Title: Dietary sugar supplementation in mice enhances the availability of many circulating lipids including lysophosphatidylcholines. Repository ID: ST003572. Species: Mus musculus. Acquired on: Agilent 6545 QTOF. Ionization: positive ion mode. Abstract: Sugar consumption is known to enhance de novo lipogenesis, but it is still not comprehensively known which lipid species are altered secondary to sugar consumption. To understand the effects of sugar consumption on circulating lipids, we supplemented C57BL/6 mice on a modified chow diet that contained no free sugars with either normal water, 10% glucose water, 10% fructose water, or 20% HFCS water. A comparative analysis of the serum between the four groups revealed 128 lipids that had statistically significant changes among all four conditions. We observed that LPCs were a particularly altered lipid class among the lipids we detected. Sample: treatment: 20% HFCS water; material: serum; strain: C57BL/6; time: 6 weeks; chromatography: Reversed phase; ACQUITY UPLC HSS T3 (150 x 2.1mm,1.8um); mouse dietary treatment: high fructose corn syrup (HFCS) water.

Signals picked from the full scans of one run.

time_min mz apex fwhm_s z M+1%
1.61 215.1 1.3e3 4 - -
1.61 264.2 1.0e3 6 - -
1.61 616.8 6.9e2 16 - -
1.61 238.1 6.5e2 7 - -
1.61 288.2 4.1e2 6 - -
1.61 472.3 3.9e2 5 - -
1.61 267.2 3.7e2 4 - -
1.61 684.4 3.3e2 3 - -
1.61 640.4 3.2e2 2 - -
1.61 488.3 3.2e2 7 - -
1.61 936.6 3.1e2 3 - -
1.62 181.2 1.1e3 2 - -
1.62 250.2 4.2e2 7 - -
1.62 804.5 4.1e2 11 - -
1.62 329.2 3.7e2 8 - -
1.62 610.8 3.5e2 3 - -
1.62 292.2 3.2e2 6 - -
1.62 239.2 3.2e2 2 - -
1.63 169.1 6.2e2 6 - -
1.63 212.1 4.0e2 5 - -
1.63 180.1 3.8e2 9 - -
1.63 225.2 3.5e2 3 - -
1.63 183.1 3.4e2 8 - -
1.63 255.2 3.3e2 5 - -
1.63 414.3 3.1e2 15 - -
1.63 722.5 2.6e2 2 - -
1.63 257.1 1.1e3 7 - -
1.63 296.2 1.1e3 7 - -
1.63 237.1 7.3e2 6 - -
1.63 212.2 5.5e2 6 - -
1.63 400.3 4.7e2 4 - -
1.63 216.2 4.2e2 9 - -
1.63 151.1 4.2e2 3 - -
1.63 243.2 3.7e2 5 - -
1.63 269.2 3.4e2 4 - -
1.63 458.3 3.2e2 7 - -
1.63 274.2 3.0e2 5 - -
1.64 418.9 1.1e3 24 - -
1.64 251.2 6.7e2 7 - -
1.64 198.2 5.1e2 3 - -
1.64 990.7 4.4e2 4 - -
1.64 432.3 3.6e2 4 - -
1.64 317.2 2.8e2 2 - -
1.65 345.2 7.9e2 7 - -
1.65 195.2 7.5e2 10 - -
1.65 263.2 6.5e2 8 - -
1.65 165.1 4.2e2 7 - -
1.65 267.2 3.6e2 4 - -
1.66 159.1 1.0e3 8 - -
1.66 251.1 6.8e2 10 - -
1.66 293.2 4.1e2 4 - -
1.66 264.2 3.8e2 6 - -
1.66 412.9 3.8e2 6 - -
1.66 588.8 3.2e2 5 - -
1.68 211.1 1.0e3 7 - -
1.68 219.2 6.7e2 5 - -
1.68 327.1 5.1e2 10 - -
1.68 265.2 3.6e2 10 - -
1.68 212.2 3.4e2 4 - -
1.68 445.6 1.0e3 6 - -
1.69 196.2 3.2e2 7 - -
1.70 310.2 4.5e2 8 - -
1.71 220.1 7.1e2 5 - -
1.71 231.1 5.2e2 5 - -
1.71 157.1 4.0e2 5 - -
1.72 334.3 1.1e3 6 - -
1.72 240.2 5.8e2 8 - -
1.72 668.5 5.6e2 15 - -
1.72 254.2 3.5e2 7 - -
1.73 668.0 5.8e2 19 - -
1.73 403.2 5.6e2 9 - -
1.73 280.3 4.8e2 20 - -
1.73 207.1 4.5e2 5 - -
1.73 163.1 3.9e2 4 - -
1.73 248.2 3.4e2 3 - -
1.74 266.2 1.0e3 6 - -
1.75 198.2 1.2e3 7 - -
1.75 230.2 9.8e2 5 - -
1.76 946.8 8.4e2 203 - -
1.76 446.0 6.3e2 16 - -
1.76 208.2 5.7e2 4 - -
1.76 244.2 5.2e2 7 - -
1.76 234.2 4.3e2 4 - -
1.76 246.2 3.6e2 4 - -
1.76 450.2 3.3e2 4 - -
1.77 265.1 5.7e2 6 - -
1.77 209.2 3.8e2 20 - -
1.77 236.2 4.1e2 4 - -
1.78 184.2 1.2e3 6 - -
1.78 449.2 1.2e3 7 - -
1.78 225.1 9.0e2 7 - -
1.78 209.2 6.0e2 11 - -
1.79 195.2 6.6e2 7 - -
1.79 214.2 5.2e2 8 - -
1.79 208.2 4.6e2 2 - -
1.79 315.2 3.9e2 2 - -
1.80 278.2 9.1e2 7 - -
1.80 466.2 8.8e2 7 - -
1.80 255.1 5.6e2 5 - -
1.80 293.2 4.5e2 6 - -
